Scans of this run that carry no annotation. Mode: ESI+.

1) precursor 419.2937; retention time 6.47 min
m/z:149.033; relInt:72
m/z:171.063; relInt:73
m/z:197.098; relInt:92
m/z:211.067; relInt:78
m/z:232.007; relInt:74
m/z:277.185; relInt:72
m/z:319.235; relInt:84
m/z:335.199; relInt:70
m/z:337.225; relInt:81
m/z:341.209; relInt:100

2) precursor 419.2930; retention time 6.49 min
m/z:219.096; relInt:44
m/z:289.140; relInt:51
m/z:291.123; relInt:54
m/z:293.136; relInt:55
m/z:293.189; relInt:42
m/z:319.226; relInt:51
m/z:329.732; relInt:55
m/z:337.719; relInt:51
m/z:338.239; relInt:59
m/z:341.207; relInt:100

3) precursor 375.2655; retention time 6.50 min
m/z:142.139; relInt:54
m/z:151.085; relInt:56
m/z:173.047; relInt:55
m/z:271.033; relInt:55
m/z:275.194; relInt:79
m/z:284.979; relInt:63
m/z:295.167; relInt:58
m/z:335.188; relInt:100
m/z:372.289; relInt:57
m/z:373.288; relInt:99

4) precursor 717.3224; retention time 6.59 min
m/z:213.133; relInt:76
m/z:331.226; relInt:93
m/z:375.249; relInt:90
m/z:385.216; relInt:79
m/z:388.165; relInt:78
m/z:405.198; relInt:86
m/z:596.290; relInt:88
m/z:623.274; relInt:88
m/z:657.271; relInt:88
m/z:658.269; relInt:100

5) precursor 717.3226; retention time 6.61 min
m/z:295.161; relInt:31
m/z:321.235; relInt:32
m/z:594.283; relInt:34
m/z:595.299; relInt:79
m/z:620.300; relInt:49
m/z:623.287; relInt:57
m/z:657.273; relInt:100
m/z:658.278; relInt:48
m/z:672.256; relInt:38
m/z:689.263; relInt:32

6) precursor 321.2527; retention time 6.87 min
m/z:135.117; relInt:28
m/z:148.087; relInt:38
m/z:149.091; relInt:52
m/z:163.151; relInt:34
m/z:188.152; relInt:29
m/z:221.116; relInt:100
m/z:272.964; relInt:26
m/z:301.158; relInt:28
m/z:305.250; relInt:57
m/z:319.226; relInt:98

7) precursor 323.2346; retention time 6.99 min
m/z:137.057; relInt:28
m/z:152.080; relInt:11
m/z:221.111; relInt:14
m/z:231.176; relInt:10
m/z:277.182; relInt:75
m/z:278.183; relInt:19
m/z:294.269; relInt:11
m/z:315.166; relInt:11
m/z:321.181; relInt:69
m/z:321.240; relInt:100

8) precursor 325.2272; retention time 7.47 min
m/z:163.122; relInt:7
m/z:171.094; relInt:6
m/z:183.138; relInt:6
m/z:198.144; relInt:6
m/z:266.053; relInt:6
m/z:277.308; relInt:6
m/z:286.314; relInt:8
m/z:305.247; relInt:7
m/z:307.262; relInt:7
m/z:323.257; relInt:100

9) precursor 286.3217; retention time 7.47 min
m/z:89.011; relInt:68
m/z:135.117; relInt:63
m/z:164.153; relInt:67
m/z:201.171; relInt:59
m/z:207.207; relInt:74
m/z:216.037; relInt:76
m/z:230.074; relInt:72
m/z:268.213; relInt:65
m/z:279.127; relInt:81
m/z:284.299; relInt:100

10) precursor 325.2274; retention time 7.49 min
m/z:110.983; relInt:6
m/z:157.068; relInt:8
m/z:184.125; relInt:7
m/z:205.019; relInt:8
m/z:217.191; relInt:7
m/z:286.163; relInt:7
m/z:304.236; relInt:6
m/z:307.267; relInt:8
m/z:323.201; relInt:6
m/z:323.255; relInt:100

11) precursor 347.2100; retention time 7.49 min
m/z:131.089; relInt:41
m/z:172.121; relInt:39
m/z:221.118; relInt:53
m/z:235.149; relInt:38
m/z:267.168; relInt:100
m/z:284.784; relInt:43
m/z:308.136; relInt:55
m/z:309.234; relInt:40
m/z:327.221; relInt:59
m/z:341.168; relInt:54

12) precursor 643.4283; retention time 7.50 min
m/z:153.024; relInt:7
m/z:326.207; relInt:7
m/z:327.949; relInt:8
m/z:341.178; relInt:100
m/z:342.183; relInt:26
m/z:343.215; relInt:9
m/z:347.198; relInt:29
m/z:348.197; relInt:8
m/z:359.194; relInt:6
m/z:406.186; relInt:7

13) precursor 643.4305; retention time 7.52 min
m/z:208.947; relInt:7
m/z:211.067; relInt:7
m/z:229.850; relInt:8
m/z:326.199; relInt:7
m/z:327.163; relInt:7
m/z:339.253; relInt:7
m/z:341.180; relInt:100
m/z:342.182; relInt:29
m/z:347.193; relInt:10
m/z:359.182; relInt:7

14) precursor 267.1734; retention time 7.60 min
m/z:111.121; relInt:7
m/z:122.001; relInt:7
m/z:135.117; relInt:7
m/z:159.139; relInt:7
m/z:181.124; relInt:8
m/z:193.205; relInt:8
m/z:211.204; relInt:27
m/z:220.051; relInt:7
m/z:229.216; relInt:100
m/z:247.230; relInt:18

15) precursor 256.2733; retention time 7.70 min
m/z:123.094; relInt:62
m/z:125.132; relInt:70
m/z:161.014; relInt:62
m/z:165.062; relInt:61
m/z:183.100; relInt:60
m/z:210.235; relInt:57
m/z:217.053; relInt:60
m/z:225.795; relInt:58
m/z:239.034; relInt:64
m/z:240.264; relInt:100

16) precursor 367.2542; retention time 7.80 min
m/z:85.964; relInt:60
m/z:115.077; relInt:57
m/z:156.142; relInt:58
m/z:234.197; relInt:58
m/z:283.151; relInt:54
m/z:325.207; relInt:78
m/z:336.889; relInt:67
m/z:341.246; relInt:54
m/z:365.137; relInt:100
m/z:365.261; relInt:63

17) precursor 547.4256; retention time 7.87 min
m/z:75.013; relInt:7
m/z:112.120; relInt:6
m/z:177.128; relInt:6
m/z:293.179; relInt:100
m/z:294.182; relInt:22
m/z:311.189; relInt:95
m/z:312.192; relInt:35
m/z:330.207; relInt:7
m/z:337.211; relInt:7
m/z:545.367; relInt:16

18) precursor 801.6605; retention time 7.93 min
m/z:293.177; relInt:100
m/z:295.184; relInt:12
m/z:311.189; relInt:70
m/z:311.222; relInt:15
m/z:312.195; relInt:12
m/z:329.197; relInt:25
m/z:330.198; relInt:13
m/z:405.258; relInt:11
m/z:547.404; relInt:95
m/z:548.409; relInt:22

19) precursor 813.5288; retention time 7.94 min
m/z:293.149; relInt:46
m/z:357.153; relInt:40
m/z:424.276; relInt:30
m/z:425.181; relInt:28
m/z:445.167; relInt:100
m/z:581.255; relInt:29
m/z:599.298; relInt:60
m/z:600.302; relInt:28
m/z:625.353; relInt:27
m/z:683.360; relInt:30

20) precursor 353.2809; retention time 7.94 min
m/z:129.973; relInt:51
m/z:154.985; relInt:53
m/z:199.151; relInt:62
m/z:213.075; relInt:50
m/z:235.140; relInt:53
m/z:249.142; relInt:100
m/z:254.244; relInt:55
m/z:293.231; relInt:75
m/z:302.205; relInt:50
m/z:351.236; relInt:97

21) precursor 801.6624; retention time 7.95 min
m/z:293.178; relInt:96
m/z:294.183; relInt:27
m/z:311.190; relInt:85
m/z:312.199; relInt:12
m/z:527.304; relInt:12
m/z:547.403; relInt:100
m/z:548.410; relInt:42
m/z:551.401; relInt:19
m/z:667.357; relInt:17
m/z:797.501; relInt:12

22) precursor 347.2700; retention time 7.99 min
m/z:127.076; relInt:18
m/z:241.190; relInt:30
m/z:291.697; relInt:18
m/z:300.212; relInt:20
m/z:307.145; relInt:19
m/z:309.152; relInt:29
m/z:315.230; relInt:100
m/z:316.232; relInt:20
m/z:327.163; relInt:37
m/z:345.239; relInt:22

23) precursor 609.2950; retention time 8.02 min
m/z:277.218; relInt:56
m/z:367.190; relInt:57
m/z:451.311; relInt:66
m/z:477.219; relInt:81
m/z:531.237; relInt:100
m/z:532.249; relInt:73
m/z:549.246; relInt:79
m/z:550.248; relInt:61
m/z:551.266; relInt:73
m/z:559.234; relInt:66

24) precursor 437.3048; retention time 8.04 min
m/z:151.072; relInt:100
m/z:223.092; relInt:43
m/z:242.073; relInt:28
m/z:293.175; relInt:31
m/z:294.180; relInt:31
m/z:323.183; relInt:33
m/z:363.214; relInt:71
m/z:369.236; relInt:51
m/z:370.234; relInt:38
m/z:435.307; relInt:31

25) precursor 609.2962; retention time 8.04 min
m/z:478.223; relInt:53
m/z:503.254; relInt:60
m/z:515.251; relInt:55
m/z:531.255; relInt:74
m/z:549.248; relInt:58
m/z:550.252; relInt:73
m/z:551.263; relInt:59
m/z:563.270; relInt:55
m/z:591.252; relInt:100
m/z:592.261; relInt:82

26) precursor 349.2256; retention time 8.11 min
m/z:146.972; relInt:15
m/z:165.095; relInt:15
m/z:181.064; relInt:20
m/z:221.112; relInt:22
m/z:239.019; relInt:14
m/z:252.034; relInt:15
m/z:262.143; relInt:14
m/z:315.231; relInt:21
m/z:347.184; relInt:16
m/z:347.258; relInt:100

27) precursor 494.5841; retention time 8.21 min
m/z:199.120; relInt:43
m/z:267.119; relInt:42
m/z:290.146; relInt:49
m/z:290.936; relInt:46
m/z:291.121; relInt:90
m/z:292.118; relInt:65
m/z:299.188; relInt:37
m/z:371.180; relInt:100
m/z:428.241; relInt:41
m/z:434.270; relInt:57

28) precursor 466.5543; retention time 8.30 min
m/z:171.138; relInt:91
m/z:250.117; relInt:95
m/z:263.123; relInt:96
m/z:264.951; relInt:100
m/z:307.863; relInt:80
m/z:397.160; relInt:80
m/z:411.183; relInt:86
m/z:412.245; relInt:93
m/z:439.338; relInt:82
m/z:465.002; relInt:84

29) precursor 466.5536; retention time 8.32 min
m/z:113.106; relInt:74
m/z:201.130; relInt:69
m/z:242.283; relInt:80
m/z:269.179; relInt:78
m/z:285.224; relInt:72
m/z:286.153; relInt:85
m/z:307.686; relInt:83
m/z:385.202; relInt:71
m/z:462.790; relInt:100
m/z:463.775; relInt:74

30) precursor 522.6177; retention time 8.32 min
m/z:124.083; relInt:53
m/z:230.886; relInt:47
m/z:251.129; relInt:64
m/z:270.314; relInt:100
m/z:271.318; relInt:53
m/z:285.134; relInt:49
m/z:308.213; relInt:47
m/z:421.219; relInt:46
m/z:520.335; relInt:48
m/z:520.616; relInt:54

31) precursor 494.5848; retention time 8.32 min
m/z:232.134; relInt:82
m/z:253.091; relInt:86
m/z:276.089; relInt:82
m/z:288.931; relInt:86
m/z:298.346; relInt:95
m/z:307.054; relInt:82
m/z:309.178; relInt:100
m/z:399.022; relInt:87
m/z:426.251; relInt:91
m/z:447.202; relInt:84

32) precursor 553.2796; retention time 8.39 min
m/z:107.091; relInt:40
m/z:188.985; relInt:45
m/z:204.942; relInt:42
m/z:249.919; relInt:43
m/z:288.917; relInt:44
m/z:320.232; relInt:43
m/z:433.297; relInt:41
m/z:472.322; relInt:44
m/z:538.504; relInt:41
m/z:551.350; relInt:100

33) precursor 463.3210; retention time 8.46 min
m/z:161.097; relInt:70
m/z:205.130; relInt:61
m/z:212.057; relInt:62
m/z:251.141; relInt:66
m/z:323.191; relInt:67
m/z:333.210; relInt:60
m/z:334.210; relInt:100
m/z:375.215; relInt:71
m/z:425.134; relInt:70
m/z:427.365; relInt:66

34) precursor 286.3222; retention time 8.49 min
m/z:199.092; relInt:54
m/z:202.893; relInt:41
m/z:225.227; relInt:48
m/z:237.143; relInt:37
m/z:246.729; relInt:40
m/z:255.147; relInt:52
m/z:266.177; relInt:39
m/z:271.135; relInt:36
m/z:273.174; relInt:42
m/z:284.294; relInt:100

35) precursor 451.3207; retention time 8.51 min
m/z:137.057; relInt:61
m/z:153.050; relInt:56
m/z:196.071; relInt:58
m/z:209.076; relInt:98
m/z:238.106; relInt:53
m/z:308.194; relInt:100
m/z:323.182; relInt:71
m/z:339.284; relInt:61
m/z:340.188; relInt:70
m/z:433.284; relInt:44

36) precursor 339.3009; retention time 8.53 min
m/z:95.090; relInt:40
m/z:178.125; relInt:39
m/z:200.087; relInt:36
m/z:249.007; relInt:40
m/z:254.003; relInt:39
m/z:260.070; relInt:39
m/z:295.198; relInt:37
m/z:296.126; relInt:36
m/z:305.942; relInt:39
m/z:337.104; relInt:100

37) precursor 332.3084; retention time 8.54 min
m/z:104.056; relInt:62
m/z:105.068; relInt:100
m/z:122.095; relInt:82
m/z:122.924; relInt:63
m/z:151.151; relInt:58
m/z:168.875; relInt:58
m/z:225.164; relInt:57
m/z:239.236; relInt:60
m/z:245.873; relInt:62
m/z:281.178; relInt:65

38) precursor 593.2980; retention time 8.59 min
m/z:129.031; relInt:24
m/z:277.137; relInt:25
m/z:339.282; relInt:29
m/z:412.172; relInt:25
m/z:445.234; relInt:23
m/z:460.234; relInt:39
m/z:462.256; relInt:31
m/z:505.223; relInt:27
m/z:533.253; relInt:100
m/z:534.258; relInt:51

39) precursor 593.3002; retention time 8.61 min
m/z:174.947; relInt:15
m/z:459.211; relInt:15
m/z:460.222; relInt:37
m/z:461.233; relInt:41
m/z:462.240; relInt:15
m/z:478.244; relInt:16
m/z:505.218; relInt:20
m/z:533.256; relInt:100
m/z:534.256; relInt:50
m/z:564.237; relInt:18

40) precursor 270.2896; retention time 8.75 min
m/z:171.021; relInt:56
m/z:171.096; relInt:66
m/z:197.117; relInt:100
m/z:225.221; relInt:62
m/z:229.214; relInt:69
m/z:257.214; relInt:73
m/z:265.839; relInt:80

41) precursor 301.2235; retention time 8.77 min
m/z:95.092; relInt:23
m/z:104.082; relInt:27
m/z:182.086; relInt:23
m/z:240.239; relInt:69
m/z:257.248; relInt:60
m/z:258.250; relInt:100
m/z:259.135; relInt:30
m/z:271.220; relInt:28
m/z:279.106; relInt:24
m/z:299.312; relInt:46

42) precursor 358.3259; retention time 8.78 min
m/z:105.070; relInt:100
m/z:105.092; relInt:22
m/z:106.078; relInt:23
m/z:122.094; relInt:28
m/z:149.134; relInt:23
m/z:289.922; relInt:22
m/z:313.204; relInt:51
m/z:313.335; relInt:24
m/z:331.206; relInt:25
m/z:340.361; relInt:23

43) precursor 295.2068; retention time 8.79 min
m/z:95.084; relInt:11
m/z:142.127; relInt:7
m/z:158.960; relInt:9
m/z:160.135; relInt:23
m/z:239.236; relInt:21
m/z:257.248; relInt:100
m/z:257.769; relInt:6
m/z:275.261; relInt:8
m/z:293.207; relInt:9
m/z:293.242; relInt:7

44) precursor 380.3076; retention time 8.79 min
m/z:125.986; relInt:23
m/z:163.106; relInt:23
m/z:233.215; relInt:22
m/z:257.955; relInt:22
m/z:295.194; relInt:87
m/z:301.211; relInt:55
m/z:302.213; relInt:34
m/z:313.204; relInt:100
m/z:314.213; relInt:44
m/z:378.331; relInt:27

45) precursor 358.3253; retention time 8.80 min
m/z:104.056; relInt:20
m/z:105.070; relInt:100
m/z:106.072; relInt:21
m/z:123.107; relInt:20
m/z:204.142; relInt:20
m/z:219.217; relInt:21
m/z:220.217; relInt:22
m/z:231.095; relInt:20
m/z:317.159; relInt:21
m/z:339.217; relInt:22

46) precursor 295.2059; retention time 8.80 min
m/z:115.113; relInt:7
m/z:125.134; relInt:6
m/z:158.964; relInt:9
m/z:160.135; relInt:7
m/z:215.197; relInt:6
m/z:239.234; relInt:19
m/z:257.248; relInt:100
m/z:275.259; relInt:7
m/z:293.215; relInt:10
m/z:293.238; relInt:6

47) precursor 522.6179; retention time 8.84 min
m/z:139.078; relInt:56
m/z:257.242; relInt:54
m/z:260.958; relInt:53
m/z:271.128; relInt:56
m/z:301.208; relInt:60
m/z:390.202; relInt:53
m/z:456.346; relInt:100
m/z:456.407; relInt:53
m/z:520.112; relInt:55
m/z:520.320; relInt:53

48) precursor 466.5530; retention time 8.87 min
m/z:151.074; relInt:42
m/z:167.064; relInt:40
m/z:178.208; relInt:33
m/z:223.094; relInt:42
m/z:246.964; relInt:36
m/z:322.213; relInt:100
m/z:337.192; relInt:45
m/z:435.371; relInt:33
m/z:463.284; relInt:52
m/z:464.290; relInt:36

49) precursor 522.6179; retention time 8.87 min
m/z:200.127; relInt:94
m/z:239.126; relInt:87
m/z:270.317; relInt:94
m/z:343.216; relInt:96
m/z:405.208; relInt:90
m/z:414.831; relInt:87
m/z:458.361; relInt:90
m/z:512.839; relInt:100
m/z:519.275; relInt:94
m/z:519.333; relInt:90

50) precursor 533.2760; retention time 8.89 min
m/z:119.082; relInt:54
m/z:463.287; relInt:43
m/z:486.202; relInt:45
m/z:500.220; relInt:45
m/z:507.274; relInt:51
m/z:515.241; relInt:100
m/z:530.365; relInt:52
m/z:530.522; relInt:62
m/z:531.337; relInt:69
m/z:531.374; relInt:48

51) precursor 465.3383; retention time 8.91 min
m/z:151.072; relInt:20
m/z:210.086; relInt:20
m/z:223.092; relInt:23
m/z:265.140; relInt:19
m/z:322.204; relInt:23
m/z:363.213; relInt:100
m/z:364.219; relInt:26
m/z:447.304; relInt:19
m/z:463.280; relInt:55
m/z:463.770; relInt:14

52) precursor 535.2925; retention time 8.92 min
m/z:363.222; relInt:36
m/z:433.211; relInt:35
m/z:435.256; relInt:40
m/z:447.214; relInt:57
m/z:461.234; relInt:39
m/z:505.269; relInt:29
m/z:507.271; relInt:61
m/z:508.281; relInt:29
m/z:515.252; relInt:60
m/z:533.254; relInt:100

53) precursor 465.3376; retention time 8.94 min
m/z:151.075; relInt:29
m/z:223.095; relInt:34
m/z:322.210; relInt:34
m/z:327.226; relInt:18
m/z:363.215; relInt:100
m/z:364.213; relInt:22
m/z:365.227; relInt:17
m/z:447.308; relInt:28
m/z:463.276; relInt:30
m/z:463.379; relInt:18

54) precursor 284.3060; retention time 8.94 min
m/z:116.110; relInt:21
m/z:121.103; relInt:20
m/z:135.112; relInt:20
m/z:149.137; relInt:21
m/z:151.146; relInt:31
m/z:163.148; relInt:38
m/z:195.173; relInt:18
m/z:209.194; relInt:21
m/z:247.241; relInt:100
m/z:265.253; relInt:29

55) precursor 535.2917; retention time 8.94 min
m/z:282.311; relInt:31
m/z:435.247; relInt:62
m/z:447.218; relInt:72
m/z:462.228; relInt:44
m/z:500.216; relInt:37
m/z:507.280; relInt:56
m/z:508.273; relInt:59
m/z:516.242; relInt:35
m/z:518.225; relInt:31
m/z:533.255; relInt:100

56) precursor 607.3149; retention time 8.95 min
m/z:327.226; relInt:100
m/z:328.225; relInt:55
m/z:368.253; relInt:23
m/z:460.222; relInt:23
m/z:505.210; relInt:24
m/z:533.255; relInt:61
m/z:534.254; relInt:63
m/z:535.268; relInt:47
m/z:536.267; relInt:24
m/z:605.430; relInt:38

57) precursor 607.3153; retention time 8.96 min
m/z:224.144; relInt:11
m/z:235.130; relInt:13
m/z:322.209; relInt:12
m/z:327.226; relInt:100
m/z:328.226; relInt:14
m/z:461.228; relInt:21
m/z:533.255; relInt:46
m/z:534.252; relInt:13
m/z:535.267; relInt:30
m/z:605.427; relInt:17

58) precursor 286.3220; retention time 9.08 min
m/z:93.061; relInt:22
m/z:113.136; relInt:22
m/z:135.013; relInt:19
m/z:172.189; relInt:21
m/z:233.872; relInt:19
m/z:235.207; relInt:18
m/z:268.324; relInt:19
m/z:269.299; relInt:19
m/z:283.117; relInt:21
m/z:284.293; relInt:100

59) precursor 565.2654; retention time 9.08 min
m/z:192.076; relInt:34
m/z:226.953; relInt:34
m/z:421.244; relInt:66
m/z:430.909; relInt:49
m/z:477.270; relInt:51
m/z:503.239; relInt:100
m/z:504.242; relInt:57
m/z:506.256; relInt:37
m/z:521.252; relInt:41
m/z:537.244; relInt:97

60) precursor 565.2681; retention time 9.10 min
m/z:362.925; relInt:43
m/z:402.197; relInt:50
m/z:420.233; relInt:58
m/z:492.211; relInt:55
m/z:493.259; relInt:80
m/z:503.244; relInt:55
m/z:521.254; relInt:79
m/z:537.247; relInt:100
m/z:538.248; relInt:62
m/z:562.357; relInt:71

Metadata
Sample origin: Cyanobacteria
Mass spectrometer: maXis
Preparation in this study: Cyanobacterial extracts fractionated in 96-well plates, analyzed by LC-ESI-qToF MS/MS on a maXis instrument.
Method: LC-ESI-qToF MS/MS, maXis
Title: Cyanobacteria
